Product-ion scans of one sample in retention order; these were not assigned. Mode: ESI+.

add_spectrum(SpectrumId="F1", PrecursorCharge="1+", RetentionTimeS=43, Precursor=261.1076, ms2={57.0705: 20, 84.9595: 16, 90.9766: 48, 101.0597: 11, 134.8779: 13, 143.8802: 14, 149.0232: 16, 150.8588: 12, 237.9081: 62, 261.1083: 100})

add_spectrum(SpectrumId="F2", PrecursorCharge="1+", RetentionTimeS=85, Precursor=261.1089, ms2={57.0704: 35, 62.9372: 9, 81.0791: 8, 84.9600: 12, 90.9767: 51, 175.9765: 9, 237.9081: 44, 249.8733: 11, 261.1064: 100})

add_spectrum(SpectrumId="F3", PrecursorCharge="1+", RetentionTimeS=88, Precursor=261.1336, ms2={57.0703: 8, 84.9599: 4, 90.9767: 25, 125.1302: 3, 205.1617: 4, 208.2507: 5, 237.9084: 19, 261.1308: 100})

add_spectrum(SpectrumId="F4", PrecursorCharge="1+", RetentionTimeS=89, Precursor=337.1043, ms2={108.9558: 1, 182.8917: 1, 184.1696: 36, 199.0184: 1, 251.7761: 2, 337.1043: 100})

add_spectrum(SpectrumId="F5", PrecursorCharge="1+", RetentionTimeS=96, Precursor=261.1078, ms2={57.0704: 10, 60.8951: 6, 84.9601: 12, 90.9767: 53, 136.0067: 8, 175.8971: 9, 202.0998: 8, 223.9430: 9, 237.9088: 32, 261.1057: 100})

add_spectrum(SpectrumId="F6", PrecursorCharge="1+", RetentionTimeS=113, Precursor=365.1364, ms2={57.0704: 8, 80.9482: 10, 90.9767: 19, 123.1168: 18, 167.1232: 9, 177.8216: 10, 365.1377: 100})

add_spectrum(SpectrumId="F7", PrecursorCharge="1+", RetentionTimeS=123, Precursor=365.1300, ms2={90.9766: 12, 102.0914: 11, 202.1050: 8, 365.1344: 100})

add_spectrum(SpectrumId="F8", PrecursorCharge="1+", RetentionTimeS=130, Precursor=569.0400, ms2={70.9221: 3, 84.0812: 4, 86.0481: 3, 92.0497: 4, 108.0444: 20, 123.1173: 4, 156.0114: 100, 157.0147: 7, 285.0201: 69, 286.0229: 7, 322.7839: 4, 406.8260: 3, 433.3943: 4, 503.0240: 4})

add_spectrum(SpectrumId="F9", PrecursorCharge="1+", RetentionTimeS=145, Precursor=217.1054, ms2={55.0183: 2, 55.0547: 3, 56.9653: 5, 56.9681: 2, 80.9480: 11, 81.0701: 2, 83.0492: 3, 84.9600: 2, 85.0655: 2, 101.0597: 2, 105.0335: 5, 111.0440: 12, 131.0016: 20, 149.0122: 53, 155.0707: 17, 157.0262: 9, 167.0222: 15, 173.0811: 15, 176.9719: 9, 177.0068: 49, 183.1016: 3, 194.9420: 3, 195.0168: 9, 217.1052: 100})

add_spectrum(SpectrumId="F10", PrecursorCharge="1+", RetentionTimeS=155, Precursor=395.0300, ms2={150.0061: 3, 202.1060: 3, 349.0271: 6, 352.0174: 4, 355.0456: 33, 367.0389: 99, 368.0422: 12, 370.0262: 5, 385.0491: 100, 386.0532: 18, 395.0344: 4})

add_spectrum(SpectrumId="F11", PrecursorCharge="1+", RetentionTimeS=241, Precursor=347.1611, ms2={59.9078: 4, 76.0265: 4, 80.9480: 39, 90.9767: 39, 98.1243: 4, 149.0601: 7, 220.9356: 7, 278.8910: 5, 296.8094: 5, 323.1700: 4, 347.1602: 100})

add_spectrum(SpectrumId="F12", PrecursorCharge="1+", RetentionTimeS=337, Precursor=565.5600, ms2={95.0855: 2, 171.9228: 2, 264.2685: 24, 279.9773: 3, 281.2947: 31, 282.2781: 100, 282.3055: 4, 283.2815: 17, 299.3054: 27, 300.3081: 3, 302.8550: 2, 309.3261: 30, 310.3088: 90, 311.2880: 3, 311.3127: 15, 327.3374: 23, 429.9969: 3, 565.5669: 9})

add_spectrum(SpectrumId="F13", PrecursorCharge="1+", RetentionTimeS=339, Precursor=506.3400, ms2={65.0206: 7, 88.0935: 6, 90.0209: 6, 120.0986: 8, 250.0227: 7, 251.0464: 31, 303.8180: 7, 307.1103: 48, 308.1123: 7, 362.9112: 7, 363.1718: 100, 364.1757: 27, 419.2352: 51, 475.2981: 12})

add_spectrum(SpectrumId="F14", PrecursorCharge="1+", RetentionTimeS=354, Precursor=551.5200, ms2={56.0673: 3, 71.0859: 3, 89.0599: 4, 111.1166: 3, 147.9748: 4, 206.9531: 4, 281.2949: 27, 282.2780: 100, 283.2814: 16, 295.2746: 40, 296.2574: 73, 296.2891: 6, 297.2601: 16, 299.3055: 16, 313.2846: 17, 313.3211: 6, 518.2861: 4, 551.5154: 24})

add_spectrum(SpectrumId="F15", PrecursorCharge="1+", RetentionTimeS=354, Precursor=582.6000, ms2={112.8671: 2, 281.2952: 42, 282.2781: 100, 283.2809: 16, 297.2943: 2, 299.3049: 29, 300.3084: 3, 311.2392: 3, 430.9437: 3, 537.5364: 21, 538.5397: 12})

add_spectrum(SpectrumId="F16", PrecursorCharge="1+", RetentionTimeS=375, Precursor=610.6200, ms2={61.0209: 5, 96.1244: 6, 236.9927: 6, 281.2955: 34, 282.2788: 100, 283.2824: 10, 299.3051: 14, 309.3269: 11, 310.3094: 69, 311.3127: 12, 327.3348: 10, 440.4359: 7, 451.2918: 6, 565.5627: 26})

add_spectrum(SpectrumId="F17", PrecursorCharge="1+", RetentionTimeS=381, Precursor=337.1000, ms2={95.0851: 3, 151.0967: 5, 232.0437: 3, 296.1503: 19, 337.1041: 100})

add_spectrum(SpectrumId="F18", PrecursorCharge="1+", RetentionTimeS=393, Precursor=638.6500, ms2={55.0369: 4, 74.0968: 18, 122.0088: 3, 250.8097: 3, 302.3018: 4, 309.3251: 39, 310.3083: 100, 311.3128: 19, 326.2010: 4, 327.3347: 25, 424.2053: 4, 458.5050: 4, 538.4739: 4, 593.5991: 14})

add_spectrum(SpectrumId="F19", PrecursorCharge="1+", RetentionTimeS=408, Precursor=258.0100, ms2={80.9482: 9, 87.9770: 100, 90.9766: 9, 104.0083: 76, 105.0036: 13, 147.0141: 18, 148.0091: 5, 190.0197: 26})

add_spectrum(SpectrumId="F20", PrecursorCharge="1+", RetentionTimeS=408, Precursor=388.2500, ms2={64.9779: 9, 89.0597: 100, 133.0857: 57, 140.1373: 6, 177.1124: 7, 184.8892: 55, 221.1415: 7, 252.8751: 28, 371.2270: 22, 372.9331: 7})

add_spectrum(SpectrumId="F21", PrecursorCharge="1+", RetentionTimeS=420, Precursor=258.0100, ms2={80.9481: 13, 87.9771: 100, 90.9767: 12, 104.0083: 77, 105.0034: 12, 147.0141: 18, 148.0094: 6, 155.9646: 2, 190.0199: 24})

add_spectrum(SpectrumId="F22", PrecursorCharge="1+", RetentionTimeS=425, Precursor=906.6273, ms2={90.9765: 10, 226.9525: 11, 248.2748: 6, 248.3028: 7, 264.2686: 100, 265.2709: 9, 483.7245: 8, 615.9772: 10})

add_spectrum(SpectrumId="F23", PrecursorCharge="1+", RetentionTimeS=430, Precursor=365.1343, ms2={59.0159: 3, 64.9777: 4, 73.0287: 4, 90.9768: 65, 91.9800: 6, 154.1503: 3, 158.9641: 23, 160.9683: 6, 161.0186: 6, 184.8885: 4, 365.1356: 100})

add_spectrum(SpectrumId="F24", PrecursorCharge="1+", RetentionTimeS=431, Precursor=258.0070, ms2={80.9480: 14, 87.9771: 100, 90.9769: 9, 104.0083: 77, 105.0037: 12, 147.0144: 16, 148.0093: 6, 155.9642: 6, 190.0199: 24})

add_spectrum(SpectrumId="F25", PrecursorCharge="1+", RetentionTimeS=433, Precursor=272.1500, ms2={64.9778: 2, 87.9771: 2, 90.9764: 3, 103.8797: 1, 124.0868: 4, 135.0030: 10, 148.0868: 4, 149.0712: 5, 162.9978: 10, 184.8896: 2, 189.1136: 2, 193.8759: 1, 213.1143: 1, 230.1402: 45, 231.1238: 25, 231.1435: 6, 232.0692: 19, 232.1285: 1, 272.1501: 100})

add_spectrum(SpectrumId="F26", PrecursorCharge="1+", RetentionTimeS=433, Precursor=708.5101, ms2={57.0705: 19, 64.9915: 3, 73.0649: 3, 90.9768: 4, 116.0351: 4, 152.9520: 4, 298.9717: 5, 327.0786: 19, 383.1421: 36, 384.1445: 5, 439.2036: 80, 440.2082: 20, 495.2664: 100, 496.2679: 32, 551.3289: 56, 552.3298: 16, 607.3913: 49, 608.3937: 28, 663.4606: 30, 664.4554: 15})

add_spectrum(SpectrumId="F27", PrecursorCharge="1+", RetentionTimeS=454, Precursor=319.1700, ms2={64.9778: 2, 80.9480: 3, 82.9451: 10, 90.9765: 2, 142.0417: 2, 184.8895: 14, 205.7910: 2, 237.1132: 2, 242.1309: 2, 252.8762: 2, 319.1663: 100})

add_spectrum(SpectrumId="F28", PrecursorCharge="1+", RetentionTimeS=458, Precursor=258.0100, ms2={80.9483: 10, 87.9771: 100, 90.9768: 7, 104.0084: 75, 105.0038: 15, 120.9873: 3, 147.0144: 16, 148.0093: 7, 155.9646: 4, 190.0203: 29})

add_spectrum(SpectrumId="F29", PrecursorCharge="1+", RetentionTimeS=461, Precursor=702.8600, ms2={90.9768: 51, 158.9644: 60, 184.0737: 3, 226.9519: 100, 227.9550: 4, 294.9388: 4, 339.2905: 2, 362.9270: 13, 430.9152: 2})

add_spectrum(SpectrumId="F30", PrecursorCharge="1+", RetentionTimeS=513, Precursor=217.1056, ms2={50.0117: 1, 56.9655: 2, 59.8959: 2, 83.0491: 2, 89.0598: 3, 101.0599: 2, 111.0441: 10, 128.9506: 2, 129.0545: 3, 131.0015: 11, 149.0123: 30, 155.0702: 17, 157.0259: 13, 167.0228: 4, 173.0802: 19, 176.9330: 2, 176.9720: 9, 177.0067: 21, 194.9433: 26, 195.0178: 4, 196.8417: 2, 217.1052: 100})

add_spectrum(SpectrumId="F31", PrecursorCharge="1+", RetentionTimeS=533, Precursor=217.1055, ms2={56.9654: 3, 89.0595: 2, 101.0598: 3, 111.0441: 14, 131.0018: 13, 149.0123: 24, 155.0704: 20, 157.0264: 11, 167.0230: 3, 173.0808: 19, 176.9331: 2, 176.9721: 4, 177.0073: 22, 194.9435: 21, 195.0176: 4, 200.1285: 2, 212.9525: 2, 217.1054: 100})

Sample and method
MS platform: Q Exactive
Study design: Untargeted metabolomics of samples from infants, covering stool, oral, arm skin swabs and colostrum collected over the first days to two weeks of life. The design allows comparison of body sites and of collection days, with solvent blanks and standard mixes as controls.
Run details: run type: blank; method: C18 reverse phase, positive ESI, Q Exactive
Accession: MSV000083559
